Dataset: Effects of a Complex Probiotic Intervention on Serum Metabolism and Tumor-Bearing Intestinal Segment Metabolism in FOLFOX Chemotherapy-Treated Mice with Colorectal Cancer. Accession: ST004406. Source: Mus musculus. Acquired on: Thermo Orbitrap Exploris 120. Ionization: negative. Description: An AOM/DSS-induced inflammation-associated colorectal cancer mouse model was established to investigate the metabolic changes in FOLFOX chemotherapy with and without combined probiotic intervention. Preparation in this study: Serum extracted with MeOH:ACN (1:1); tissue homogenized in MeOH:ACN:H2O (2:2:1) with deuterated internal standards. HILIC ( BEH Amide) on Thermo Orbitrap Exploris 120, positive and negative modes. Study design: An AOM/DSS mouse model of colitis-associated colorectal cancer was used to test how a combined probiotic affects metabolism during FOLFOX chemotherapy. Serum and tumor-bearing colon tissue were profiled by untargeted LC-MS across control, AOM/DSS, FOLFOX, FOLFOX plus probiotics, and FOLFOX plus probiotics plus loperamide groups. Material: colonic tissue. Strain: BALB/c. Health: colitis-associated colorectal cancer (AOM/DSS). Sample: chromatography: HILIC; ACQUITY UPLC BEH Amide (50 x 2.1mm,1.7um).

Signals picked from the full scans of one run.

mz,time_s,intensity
311.023,80,7.5e5
206.045,80,7.2e5
407.200,80,7.0e5
282.085,80,5.4e5
221.029,80,5.2e5
112.895,80,5.1e5
722.511,80,5.1e5
329.189,80,4.6e5
163.840,80,4.4e5
162.055,80,3.7e5
313.131,80,3.7e5
553.282,80,3.7e5
267.072,80,3.6e5
413.162,80,3.0e5
144.869,80,2.9e5
155.910,80,2.7e5
367.211,80,2.7e5
507.287,80,2.5e5
157.908,80,2.3e5
257.067,80,2.2e5
762.505,80,2.2e5
597.302,80,2.0e5
162.842,80,2.0e5
441.240,80,1.6e5
205.035,80,1.6e5
523.281,80,1.5e5
415.178,80,1.4e5
208.028,80,1.1e6
302.898,80,9.0e5
794.544,80,8.6e5
189.003,80,8.5e5
304.895,80,8.1e5
147.029,80,7.7e5
288.921,80,7.7e5
286.924,80,7.6e5
792.528,80,7.1e5
140.986,80,6.9e5
96.922,80,6.7e5
135.970,80,6.4e5
182.929,80,6.0e5
276.028,80,5.7e5
432.222,80,5.0e5
266.921,80,4.9e5
818.536,80,4.7e5
820.560,80,4.3e5
183.015,80,4.2e5
132.900,80,4.1e5
821.564,80,4.1e5
746.511,80,4.0e5
315.002,80,4.0e5
165.837,80,4.0e5
748.526,80,3.9e5
250.948,80,3.8e5
479.276,80,3.7e5
228.015,80,3.6e5
750.542,80,3.6e5
283.154,80,3.4e5
367.044,80,3.3e5
146.866,80,3.2e5
290.918,80,3.1e5
248.034,80,2.8e5
184.927,80,2.8e5
300.073,80,2.8e5
329.084,80,2.5e5
218.081,80,2.5e5
272.033,80,2.2e5
168.857,80,1.9e5
244.022,80,1.9e5
180.077,80,1.8e5
153.981,80,1.7e5
477.280,80,1.5e5
202.108,81,1.6e6
160.040,81,1.3e6
73.029,81,1.0e6
222.040,81,4.1e5
528.271,81,3.4e5
198.026,81,3.3e5
166.013,81,3.1e5
254.032,81,2.3e5
96.969,81,2.3e5
234.956,81,2.1e5
178.050,81,2.0e5
634.930,81,1.9e5
226.026,81,1.7e5
130.957,81,1.5e5
322.866,81,1.4e5
135.894,82,7.5e5
121.944,82,7.4e5
193.071,82,2.6e5
117.928,82,2.3e5
194.056,82,2.1e5
329.917,82,2.0e5
137.986,82,1.8e6
572.241,82,1.4e6
588.215,82,1.1e6
135.920,82,9.3e5
93.034,82,6.6e5
329.102,82,6.3e5
206.081,82,5.1e5
599.260,82,4.9e5
615.234,82,4.2e5
517.283,82,3.7e5
766.541,82,3.0e5
819.548,82,3.0e5
256.020,82,2.2e5
177.905,82,2.2e5
118.969,82,2.1e5
230.023,82,1.9e5
173.885,82,1.8e5
193.879,82,1.8e5
324.038,82,1.8e5
251.015,82,1.7e5
275.044,82,1.7e5
133.050,82,1.6e5
474.074,82,1.5e5
253.092,83,1.8e6
192.989,83,4.6e5
328.096,83,4.5e5
156.004,83,3.6e5
287.054,83,2.6e5
207.953,83,2.0e5
400.072,83,1.8e5
179.902,83,1.6e5
169.017,83,1.4e5
189.112,84,2.6e5
211.946,84,2.3e5
156.066,84,2.1e5
171.888,84,2.1e5
234.062,84,1.7e5
194.986,84,1.3e5
251.078,84,1.3e6
137.917,84,3.7e5
551.266,85,1.2e6
267.080,85,5.9e5
393.194,85,2.9e5
843.548,85,2.5e5
871.580,85,2.1e5
165.055,85,1.9e5
471.241,85,1.6e5
293.051,85,1.6e5
294.008,85,1.4e5
110.035,85,1.3e5
209.948,86,1.6e6
391.284,86,4.7e5
325.183,86,4.0e5
392.195,86,2.3e5
339.106,86,1.6e5
202.026,86,1.4e5
220.064,86,9.8e5
356.218,86,2.5e5
164.021,87,8.7e5
259.042,87,5.5e5
165.019,87,4.7e5
367.944,87,2.4e5
345.963,87,2.3e5
176.980,87,1.9e5
217.034,87,1.7e5
282.967,88,1.6e6
193.013,88,1.5e6
112.985,88,9.0e5
102.019,88,5.1e5
188.035,88,4.3e5
340.926,88,2.6e5
339.057,88,2.5e5
373.971,88,2.2e5
140.010,88,2.0e5
209.081,88,1.8e5
211.027,88,1.7e5
351.970,88,1.6e5
329.989,88,1.5e5
284.964,88,1.4e5
315.057,88,1.4e5
237.054,88,1.2e6
190.035,88,1.1e6
301.042,88,7.8e5
97.004,88,5.8e5
220.031,88,5.7e5
114.019,88,5.5e5
114.030,88,5.4e5
195.010,88,5.0e5
302.034,88,3.5e5
357.997,88,2.7e5
214.995,88,2.6e5
139.006,88,2.1e5
158.033,88,2.1e5
324.952,88,2.0e5
166.062,88,2.0e5
198.907,88,1.5e5
165.076,88,1.4e5
230.968,88,1.4e5
181.050,89,6.8e5
129.055,89,5.1e5
98.029,89,4.8e5
192.066,89,3.2e5
132.946,89,1.7e5
315.123,90,1.6e6
322.116,90,4.3e5
98.021,90,4.2e5
378.118,90,2.3e5
390.201,90,2.3e5
351.099,90,2.0e5
840.575,90,1.7e5
239.039,90,1.6e5
197.012,90,5.7e5
174.022,90,5.0e5
371.243,90,3.2e5
121.029,90,3.0e5
162.042,90,2.6e5
192.958,90,2.2e5
311.167,90,2.1e5
163.040,90,1.9e5
112.003,90,1.8e5
565.323,90,1.4e5
107.050,91,1.1e6
233.029,91,7.0e5
94.980,91,6.7e5
162.939,91,5.6e5
816.575,91,1.8e5
160.993,91,1.4e5
175.024,91,1.4e5
190.050,91,1.3e5
155.983,92,3.4e5
167.034,92,2.8e5
98.030,92,2.2e5
332.072,92,2.1e5
269.248,92,1.3e5
171.957,92,1.3e5
443.255,92,1.8e6
410.151,92,8.6e5
374.174,92,8.0e5
191.078,92,7.9e5
225.112,92,7.8e5
470.274,92,7.3e5
285.170,92,6.3e5
263.139,92,6.0e5
543.317,92,5.0e5
98.020,92,4.9e5
98.019,92,1.9e5
321.146,92,1.7e5
437.169,93,8.3e5
192.033,93,6.4e5
197.942,93,6.0e5
305.054,93,3.1e5
539.343,93,2.9e5
465.237,93,2.5e5
199.939,93,2.5e5
348.165,93,2.4e5
98.031,93,1.3e5
224.961,94,1.3e6
141.980,94,1.1e6
261.127,94,7.8e5
302.957,94,5.8e5
240.935,94,5.3e5
318.931,94,3.8e5
213.916,94,2.8e5
511.321,94,2.1e5
257.042,94,1.9e5
112.015,94,1.8e5
209.045,94,1.6e5
319.096,94,1.6e5
131.057,94,1.6e5
221.023,94,1.6e5
281.081,94,1.6e5
952.657,94,1.5e5
143.071,94,1.4e5
117.019,94,1.4e6
334.086,94,5.3e5
506.310,94,3.9e5
272.041,94,3.2e5
219.038,94,2.5e5
224.048,94,2.4e5
372.212,94,2.3e5
184.097,94,2.1e5
950.645,94,1.7e5
585.325,94,1.4e5
197.807,94,1.4e5
408.189,94,1.4e5
182.075,95,9.1e5
290.051,95,5.6e5
178.050,95,5.6e5
88.004,95,5.5e5
241.040,95,5.3e5
503.266,95,5.1e5
219.058,95,4.3e5
283.190,95,3.6e5
276.072,95,2.8e5
374.124,95,2.3e5
591.368,95,2.0e5
221.055,95,1.5e5
223.075,96,1.9e6
131.034,96,9.6e5
87.045,96,7.7e5
111.947,96,5.1e5
268.059,96,4.7e5
375.108,96,4.7e5
188.092,96,4.3e5
99.021,96,3.0e5
257.014,96,2.5e5
844.614,96,2.3e5
357.097,96,2.2e5
284.033,96,2.2e5
243.037,96,2.1e5
304.095,96,2.1e5
489.282,96,1.8e5
458.347,96,1.6e5
102.031,96,1.1e6
847.640,96,8.0e5
180.027,96,6.2e5
176.038,96,6.0e5
265.084,96,3.5e5
180.033,96,2.9e5
139.092,96,2.2e5
101.034,96,2.2e5
202.054,96,2.1e5
310.115,96,1.5e5
869.673,97,1.2e6
845.628,97,1.0e6
871.689,97,8.6e5
872.648,97,7.9e5
874.662,97,6.6e5
240.035,97,4.1e5
403.083,97,3.2e5
273.006,97,3.1e5
867.657,97,2.5e5
133.050,97,2.5e5
235.973,97,2.4e5
817.596,97,1.7e5
870.630,97,1.6e5
333.111,98,1.5e6
172.097,98,9.3e5
396.107,98,6.5e5
365.232,98,3.4e5
406.196,98,2.6e5
843.657,98,2.5e5
469.192,98,2.2e5
256.012,98,2.1e5
215.032,98,1.9e5
442.173,98,1.9e5
843.612,98,1.9e5
236.991,98,1.6e5
446.181,98,1.4e5
79.957,98,1.2e6
227.128,98,6.3e5
185.038,98,3.2e5
187.019,98,2.5e5
369.088,98,2.3e5
158.061,98,2.2e5
179.038,98,1.3e5
223.081,99,1.7e6
199.037,99,8.5e5
177.040,99,5.7e5
818.597,99,3.6e5
201.033,99,2.9e5
841.642,99,2.6e5
143.034,99,2.2e5
294.077,99,1.9e5
241.216,99,1.6e5
156.990,99,1.6e6
233.042,99,5.9e5
163.061,99,2.5e5
143.991,99,2.5e5
72.009,99,2.2e5
248.078,99,2.0e5
279.083,99,1.9e5
213.087,99,1.8e5
277.050,99,1.6e5
95.976,99,1.6e5
259.038,99,1.4e5
815.626,100,4.0e5
249.016,100,3.0e5
296.099,100,2.5e5
295.061,100,2.4e5
272.056,100,2.0e5
221.066,100,1.4e5
208.998,100,1.4e5
546.391,101,1.9e6
853.605,101,1.3e6
382.080,101,5.9e5
253.049,101,5.1e5
792.583,101,5.0e5
142.050,101,3.6e5
275.031,101,3.3e5
148.043,101,3.2e5
99.021,101,3.0e5
849.531,101,3.0e5
838.485,101,2.7e5
381.096,101,2.6e5
822.512,101,2.6e5
594.412,101,2.5e5
248.012,101,2.4e5
865.505,101,2.3e5
158.082,101,1.9e5
795.493,101,1.8e5
879.620,101,1.8e5
306.251,101,1.6e5
787.595,102,1.3e6
789.611,102,1.0e6
115.040,102,8.6e5
211.027,102,8.2e5
185.021,102,6.8e5
